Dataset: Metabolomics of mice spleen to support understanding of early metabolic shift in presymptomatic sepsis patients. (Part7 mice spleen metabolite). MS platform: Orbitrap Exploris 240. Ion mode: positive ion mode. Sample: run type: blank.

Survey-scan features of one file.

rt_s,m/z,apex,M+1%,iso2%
776,89.964,7.1e4,-,-
776,97.101,6.3e4,-,-
776,190.988,6.2e4,-,-
776,319.284,5.5e4,-,-
776,624.237,7.1e4,-,-
776,207.174,6.5e4,-,-
776,315.253,6.4e4,-,-
776,361.222,5.8e4,-,-
776,658.589,5.7e4,-,-
777,121.101,9.0e4,-,-
777,467.301,7.9e4,-,-
777,391.342,6.3e4,-,-
777,300.290,6.3e4,-,-
777,716.437,6.3e4,-,-
777,551.346,6.1e4,-,-
777,239.200,5.1e4,-,-
778,719.703,6.7e4,-,-
778,154.123,6.4e4,-,-
778,106.086,6.2e4,-,-
778,653.407,5.8e4,-,-
778,215.126,8.0e4,-,-
778,244.227,7.1e4,-,-
778,359.243,7.0e4,-,-
778,637.468,5.7e4,-,-
778,532.710,5.6e4,-,-
779,535.335,8.3e4,-,-
779,207.159,6.9e4,-,-
779,632.277,6.4e4,-,-
779,237.148,4.8e4,-,-
780,183.174,8.0e4,-,-
780,127.112,8.0e4,-,-
780,471.796,7.5e4,-,-
780,193.159,6.9e4,-,-
780,614.484,6.1e4,-,-
780,200.164,5.6e4,-,-
780,362.326,2.3e5,-,-
780,628.499,1.6e5,-,-
780,374.307,1.1e5,-,-
780,557.348,9.4e4,-,-
780,135.969,7.2e4,-,-
780,187.096,6.4e4,-,-
780,297.242,5.5e4,-,-
781,199.133,9.2e4,-,-
781,257.248,8.2e4,-,-
781,133.960,7.0e4,-,-
781,230.890,6.6e4,-,-
781,157.084,6.2e4,-,-
782,239.237,1.2e5,-,-
782,197.117,7.3e4,-,-
782,148.097,7.0e4,-,-
782,672.411,6.3e4,-,-
782,103.050,8.0e4,-,-
782,595.372,7.6e4,-,-
783,270.279,1.2e5,-,-
783,760.580,6.5e4,-,-
783,130.123,5.7e4,-,-
784,584.473,2.1e5,34,-
784,180.102,6.3e4,-,-
784,184.133,7.0e4,-,-
784,481.891,5.7e4,-,-
785,153.127,5.9e4,-,-
785,73.969,5.7e4,-,-
786,541.451,8.6e4,-,-
786,209.190,7.3e4,-,-
786,237.221,6.0e4,-,-
786,313.177,5.9e4,-,-
786,454.767,5.5e4,-,-
786,243.195,5.4e4,-,-
786,369.384,7.6e4,-,-
786,429.369,6.9e4,-,-
786,230.183,6.9e4,-,-
786,303.289,6.1e4,-,-
786,380.301,5.3e4,-,-
786,318.264,5.2e4,-,-
787,716.553,8.9e4,-,-
787,125.032,7.8e4,-,-
787,469.295,7.6e4,-,-
787,207.159,7.2e4,-,-
787,601.375,7.0e4,-,-
787,538.538,5.9e4,-,-
787,196.126,5.9e4,-,-
788,397.271,8.2e4,-,-
788,422.311,7.0e4,-,-
788,114.055,6.7e4,-,-
788,347.125,5.9e4,-,-
788,308.279,5.6e4,-,-
788,326.147,6.5e4,-,-
788,313.310,5.9e4,-,-
789,672.525,1.5e5,-,-
789,181.987,6.1e4,-,-
789,93.070,6.1e4,-,-
790,497.424,8.3e4,-,-
790,631.392,7.0e4,-,-
790,610.184,4.9e4,-,-
790,233.175,8.9e4,-,-
790,88.022,8.5e4,-,-
790,143.107,8.3e4,-,-
790,431.777,7.0e4,-,-
790,555.353,6.9e4,-,-
790,106.086,6.9e4,-,-
790,528.768,6.0e4,-,-
790,288.290,5.3e4,-,-
790,700.261,5.2e4,-,-
791,719.703,6.6e4,-,-
791,716.437,6.5e4,-,-
791,267.158,5.5e4,-,-
792,628.499,2.2e5,-,-
792,85.101,7.2e4,-,-
792,587.868,7.2e4,-,-
792,300.290,7.2e4,-,-
792,595.371,6.8e4,-,-
792,225.111,5.3e4,-,-
792,148.097,7.3e4,-,-
792,246.178,7.1e4,-,-
792,448.350,5.9e4,-,-
792,225.185,5.7e4,-,-
792,533.341,5.3e4,-,-
792,483.816,5.2e4,-,-
792,402.358,5.1e4,-,-
793,623.388,7.1e4,-,-
793,532.710,6.5e4,-,-
793,361.222,6.2e4,-,-
793,135.080,5.9e4,-,-
793,522.753,5.6e4,-,-
793,125.107,5.0e4,-,-
794,557.348,7.9e4,-,-
794,584.473,2.6e5,38,-
794,127.075,7.6e4,-,-
794,380.337,6.5e4,-,-
795,206.988,6.2e4,-,-
795,154.123,5.9e4,-,-
795,285.206,5.6e4,-,-
796,193.143,8.7e4,-,-
796,350.326,7.6e4,-,-
796,684.203,7.1e4,-,-
796,143.070,6.7e4,-,-
796,114.066,6.6e4,-,-
796,243.195,6.4e4,-,-
796,397.272,5.8e4,-,-
796,551.346,5.5e4,-,-
796,647.559,5.2e4,-,-
796,237.185,7.8e4,-,-
796,229.143,7.8e4,-,-
796,237.221,6.4e4,-,-
796,446.802,6.3e4,-,-
797,665.460,7.2e4,-,-
797,336.326,5.6e4,-,-
797,308.280,5.5e4,-,-
798,190.988,8.7e4,-,-
798,213.160,7.8e4,-,-
798,326.147,5.9e4,-,-
798,104.071,5.5e4,-,-
798,384.838,5.9e4,-,-
798,337.932,5.3e4,-,-
799,540.447,2.8e5,-,-
799,656.495,7.2e4,-,-
799,88.087,5.9e4,-,-
799,73.969,5.2e4,-,-
799,694.496,9.5e4,-,-
799,172.170,8.7e4,-,-
799,135.102,8.0e4,-,-
799,139.075,7.7e4,-,-
799,503.799,7.1e4,-,-
799,155.047,6.0e4,-,-
799,220.935,4.8e4,-,-
800,269.211,7.5e4,-,-
800,279.232,6.8e4,-,-
800,380.301,5.3e4,-,-
800,318.264,4.6e4,-,-
801,564.359,8.2e4,-,-
801,481.891,7.0e4,-,-
801,719.702,6.2e4,-,-
801,267.158,4.8e4,-,-
801,497.424,8.4e4,-,-
801,434.852,8.3e4,-,-
801,521.829,7.2e4,-,-
801,439.379,6.8e4,-,-
801,804.490,6.8e4,-,-
801,175.036,5.9e4,-,-
801,744.453,5.5e4,-,-
801,369.240,5.4e4,-,-
802,119.086,7.5e4,-,-
802,313.310,6.7e4,-,-
802,185.154,6.2e4,-,-
802,168.102,6.1e4,-,-
802,215.126,5.7e4,-,-
803,244.227,6.5e4,-,-
803,106.086,6.0e4,-,-
803,570.458,8.1e4,-,-
803,422.311,7.1e4,-,-
803,150.112,6.9e4,-,-
803,440.268,4.9e4,-,-
804,496.421,3.1e5,-,-
805,89.964,6.7e4,-,-
805,601.374,6.5e4,-,-
805,158.118,5.1e4,-,-
805,612.468,9.6e4,-,-
805,197.117,8.5e4,-,-
805,285.206,7.0e4,-,-
805,337.932,5.5e4,-,-
